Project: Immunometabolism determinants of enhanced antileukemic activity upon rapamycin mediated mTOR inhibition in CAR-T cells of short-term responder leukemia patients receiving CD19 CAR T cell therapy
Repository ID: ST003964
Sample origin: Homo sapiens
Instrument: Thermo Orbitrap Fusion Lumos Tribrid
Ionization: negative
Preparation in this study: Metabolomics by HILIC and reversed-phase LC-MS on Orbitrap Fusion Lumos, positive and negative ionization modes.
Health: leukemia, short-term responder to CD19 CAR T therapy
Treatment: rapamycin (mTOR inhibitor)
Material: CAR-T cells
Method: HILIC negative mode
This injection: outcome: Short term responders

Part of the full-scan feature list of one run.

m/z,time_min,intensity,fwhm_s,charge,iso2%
216.8537,8.43,4.3e4,21,-,-
286.9509,8.43,4.1e4,23,-,-
310.9022,8.43,4.1e4,18,-,-
208.9346,8.44,3.6e5,26,-,-
210.9314,8.44,1.8e5,26,-,-
161.9136,8.44,1.1e5,28,-,-
273.8831,8.44,6.1e4,15,-,-
265.0500,8.44,4.1e4,15,-,-
178.0510,8.45,1.2e5,4,-,-
250.9816,8.45,6.1e4,25,-,-
302.0549,8.45,4.1e4,48,-,-
115.9207,8.46,6.5e4,22,-,-
480.3100,8.49,4.6e4,5,-,-
222.1347,8.50,6.6e4,4,-,-
287.9790,8.50,5.7e4,7,-,-
152.0023,8.51,3.7e5,5,1,4
759.5198,8.51,2.1e5,5,1,-
255.0471,8.51,5.9e4,11,-,-
349.0768,8.52,1.4e5,3,-,-
341.9661,8.52,1.1e5,5,-,-
535.1553,8.52,5.3e4,2,-,-
352.0513,8.52,4.7e4,3,-,-
330.0693,8.53,2.4e5,5,1,-
325.0324,8.53,1.6e5,3,-,-
327.0294,8.53,4.2e4,3,-,-
213.8798,8.54,9.4e4,6,-,-
268.0709,8.54,8.8e4,5,-,-
194.9059,8.55,3.5e5,3,-,-
123.9020,8.55,3.3e5,200,-,-
397.0801,8.55,1.5e5,2,-,-
788.5464,8.55,1.2e5,4,1,17
119.9470,8.55,9.5e4,3,-,-
399.0772,8.55,8.1e4,2,-,-
224.0678,8.55,6.6e4,6,-,-
171.8887,8.55,6.3e4,3,-,-
97.9651,8.55,4.1e4,3,-,-
155.8657,8.56,5.0e5,3,-,-
223.0288,8.56,4.0e5,3,-,-
213.0171,8.56,3.9e5,3,-,-
168.8362,8.56,3.5e5,3,-,-
